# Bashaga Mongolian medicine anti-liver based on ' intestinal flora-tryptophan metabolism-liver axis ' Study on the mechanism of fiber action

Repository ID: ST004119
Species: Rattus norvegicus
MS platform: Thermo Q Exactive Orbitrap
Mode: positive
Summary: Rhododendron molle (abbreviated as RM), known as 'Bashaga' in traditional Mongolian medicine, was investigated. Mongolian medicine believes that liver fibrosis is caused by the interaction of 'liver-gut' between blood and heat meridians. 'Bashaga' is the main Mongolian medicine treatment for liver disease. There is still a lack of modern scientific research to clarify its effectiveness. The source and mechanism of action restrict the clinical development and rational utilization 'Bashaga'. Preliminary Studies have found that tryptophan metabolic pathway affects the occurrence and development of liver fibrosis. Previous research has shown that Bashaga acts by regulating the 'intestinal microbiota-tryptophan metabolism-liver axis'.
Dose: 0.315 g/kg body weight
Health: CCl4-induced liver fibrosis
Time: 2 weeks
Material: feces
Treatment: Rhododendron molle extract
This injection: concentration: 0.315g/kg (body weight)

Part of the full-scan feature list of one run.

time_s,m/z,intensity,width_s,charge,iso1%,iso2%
406,612.3221,2.9e5,22,-,-,-
406,403.2843,2.9e5,9,-,-,-
406,326.1960,2.1e5,39,-,-,-
406,315.2318,2.0e5,26,-,-,-
406,273.1846,2.0e5,17,-,-,-
406,157.1013,1.7e5,13,-,-,-
406,303.1952,1.7e5,9,-,-,-
408,385.3427,1.8e6,9,1,29,-
408,413.3414,1.8e6,11,1,35,-
408,233.1536,1.5e6,9,-,-,-
408,247.1693,1.4e6,11,-,-,-
408,395.3309,1.0e6,13,1,29,-
408,187.1482,1.0e6,11,-,-,-
408,201.1637,8.6e5,11,-,-,-
408,377.3202,8.6e5,11,-,-,-
408,408.3108,8.1e5,6,-,-,-
408,235.1328,6.8e5,15,-,-,-
408,219.1380,6.3e5,13,-,-,-
408,495.3081,5.9e5,11,-,-,-
408,231.1380,5.3e5,9,-,-,-
408,412.3280,4.3e5,15,-,-,-
408,341.2474,4.3e5,13,-,-,-
408,265.1798,4.2e5,13,-,-,-
408,327.2528,3.3e5,15,-,-,-
408,205.1224,3.0e5,30,-,-,-
408,494.3236,2.9e5,13,-,-,-
408,120.0258,2.5e5,48,-,-,-
408,181.0648,2.4e5,11,-,-,-
408,245.1536,2.4e5,11,-,-,-
408,495.3291,2.1e5,35,-,-,-
408,205.1951,2.1e5,26,-,-,-
408,313.2161,1.9e5,13,-,-,-
408,535.3246,1.7e5,22,-,-,-
410,105.0339,8.1e5,9,-,-,-
410,463.3415,6.4e5,15,1,23,-
410,401.3416,6.2e5,22,1,34,-
410,468.2594,3.7e5,13,-,-,-
410,367.2457,3.4e5,24,-,-,-
410,473.2893,2.7e5,24,-,-,-
410,346.3103,2.6e5,11,-,-,-
410,417.2996,2.1e5,17,-,-,-
410,291.2318,2.0e5,30,-,-,-
410,470.2750,1.8e5,37,-,-,-
410,493.3144,1.7e5,33,-,-,-
412,326.3780,2.1e6,9,-,-,-
412,407.3306,1.9e6,15,1,27,-
412,514.3168,9.8e5,9,-,-,-
412,335.2192,9.3e5,11,-,-,-
412,249.1848,9.3e5,11,-,-,-
412,353.2474,7.8e5,11,-,-,-
412,311.6980,4.8e5,9,-,-,-
412,102.0918,4.4e5,80,-,-,-
412,367.3357,3.8e5,22,-,-,-
412,115.9644,3.8e5,84,-,-,-
412,231.1744,3.6e5,17,-,-,-
412,343.2631,2.9e5,24,-,-,-
412,124.0395,1.7e5,45,-,-,-
415,156.9907,9.5e5,86,-,-,-
415,411.2892,9.4e5,11,1,32,-
415,517.3502,9.0e5,73,1,29,-
415,444.3686,7.3e5,9,-,-,-
415,516.4411,5.1e5,9,-,-,-
415,158.9861,4.6e5,78,-,-,-
415,241.0858,4.3e5,9,-,-,-
415,268.2998,2.2e5,11,-,-,-
415,112.5201,2.1e5,15,-,-,-
417,300.3260,1.8e6,13,1,21,-
417,493.2807,1.6e6,9,-,-,-
417,478.2928,1.2e6,9,-,-,-
417,429.2998,7.4e5,19,1,29,-
417,512.3734,6.0e5,6,-,-,-
417,244.2270,4.7e5,13,-,-,-
417,109.5220,4.1e5,84,-,-,-
417,113.0170,3.7e5,116,-,-,-
417,220.1777,3.4e5,13,-,-,-
417,278.1960,2.9e5,84,-,-,-
417,143.9809,2.8e5,80,-,-,-
417,599.3920,2.5e5,11,-,-,-
417,467.3149,2.3e5,19,-,-,-
417,172.2059,2.2e5,80,-,-,-
417,631.3587,2.2e5,39,-,-,-
417,347.2579,1.8e5,9,-,-,-
419,492.3680,9.1e5,9,-,-,-
419,400.3419,6.7e5,9,-,-,-
419,512.3946,4.7e5,9,-,-,-
419,100.5104,3.7e5,67,-,-,-
419,409.2950,2.8e5,24,-,-,-
419,463.3779,1.7e5,13,-,-,-
419,195.9936,1.7e5,48,-,-,-
421,445.3678,1.8e6,11,1,37,-
421,325.2372,1.2e6,9,-,-,-
421,251.1277,7.4e5,9,-,-,-
421,277.1797,6.8e5,13,-,-,-
421,233.1899,5.6e5,11,-,-,-
421,391.3356,4.9e5,11,-,-,-
421,307.2266,4.1e5,13,-,-,-
421,383.2943,3.9e5,13,-,-,-
421,205.1587,3.4e5,28,-,-,-
421,309.2421,2.4e5,22,-,-,-
421,301.2524,2.1e5,17,-,-,-
